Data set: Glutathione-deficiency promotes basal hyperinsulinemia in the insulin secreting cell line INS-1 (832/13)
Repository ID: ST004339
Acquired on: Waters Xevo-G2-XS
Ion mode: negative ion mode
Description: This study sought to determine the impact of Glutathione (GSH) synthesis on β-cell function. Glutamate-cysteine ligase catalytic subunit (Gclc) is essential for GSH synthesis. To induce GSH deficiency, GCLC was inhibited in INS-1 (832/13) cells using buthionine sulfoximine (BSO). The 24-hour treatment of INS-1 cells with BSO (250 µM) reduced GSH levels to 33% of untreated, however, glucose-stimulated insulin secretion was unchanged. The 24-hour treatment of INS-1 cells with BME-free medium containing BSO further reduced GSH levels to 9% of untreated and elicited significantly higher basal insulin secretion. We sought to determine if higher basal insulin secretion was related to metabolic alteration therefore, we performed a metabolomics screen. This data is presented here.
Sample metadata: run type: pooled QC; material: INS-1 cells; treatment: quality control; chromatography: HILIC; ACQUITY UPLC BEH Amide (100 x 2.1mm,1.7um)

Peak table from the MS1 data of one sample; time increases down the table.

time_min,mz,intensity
3.08,296.098,1.2e4
3.08,140.768,9.2e3
3.08,379.907,8.2e3
3.08,344.974,6.6e3
3.08,538.261,5.4e3
3.09,893.556,2.1e4
3.09,224.067,1.6e4
3.09,248.970,6.0e3
3.09,504.265,5.9e3
3.10,812.541,2.0e4
3.10,258.056,1.9e4
3.10,260.919,9.6e3
3.10,895.567,2.2e4
3.10,783.497,5.9e3
3.11,869.553,6.2e4
3.11,935.567,1.1e4
3.11,937.580,1.0e4
3.11,784.511,9.9e3
3.12,907.534,6.4e4
3.12,867.539,4.0e4
3.12,476.276,1.3e4
3.12,898.568,6.7e3
3.13,884.081,3.0e4
3.13,786.527,1.6e4
3.13,884.220,1.4e4
3.13,989.523,1.2e4
3.13,941.487,1.1e4
3.13,235.074,8.0e3
3.13,282.956,7.9e3
3.13,285.127,3.8e4
3.13,886.097,3.7e4
3.13,843.541,3.0e4
3.13,943.500,1.8e4
3.13,886.232,1.7e4
3.13,758.499,1.1e4
3.13,979.464,1.0e4
3.14,871.540,5.0e4
3.14,452.275,4.2e4
3.14,285.123,3.6e4
3.14,987.512,6.7e3
3.14,189.033,7.3e3
3.15,857.815,7.0e4
3.15,858.059,1.7e4
3.15,760.511,1.3e4
3.15,232.922,1.1e4
3.15,855.504,5.4e4
3.15,450.261,9.3e3
3.15,915.472,7.8e3
3.15,961.494,5.6e3
3.15,732.480,5.5e3
3.16,189.031,6.9e3
3.17,829.487,1.0e4
3.17,518.294,7.6e3
3.18,831.502,3.1e4
3.18,847.539,7.1e3
3.18,398.264,1.4e4
3.18,242.962,8.2e3
3.19,302.927,2.7e4
3.20,805.486,2.0e4
3.20,243.169,1.7e4
3.20,392.215,7.2e3
3.20,901.546,6.3e3
3.20,255.212,2.9e4
3.20,254.209,1.7e4
3.20,227.066,1.4e4
3.20,327.265,1.1e4
3.21,807.504,5.3e4
3.21,261.054,3.2e4
3.21,277.186,1.8e4
3.21,265.049,1.8e4
3.21,276.181,1.1e4
3.22,366.067,1.1e4
3.22,300.067,4.5e4
3.22,327.134,1.2e4
3.22,402.043,9.7e3
3.23,779.469,8.0e3
3.25,266.034,2.0e4
3.25,473.143,1.8e4
3.25,404.940,8.3e3
3.26,248.021,1.1e4
3.26,261.127,9.9e3
3.27,271.161,5.8e3
3.28,387.165,1.8e4
3.28,232.925,1.5e4
3.28,156.041,7.6e3
3.28,343.175,6.4e3
3.28,576.339,1.9e4
3.28,668.435,7.8e3
3.28,175.016,6.1e3
3.29,352.130,9.5e4
3.29,308.140,2.6e4
3.29,388.105,8.5e3
3.29,224.104,5.7e3
3.29,188.082,1.4e4
3.31,318.204,5.6e3
3.32,674.385,1.6e4
3.32,549.100,8.6e3
3.32,166.834,6.2e3
3.33,514.281,6.0e4
3.33,485.090,8.6e3
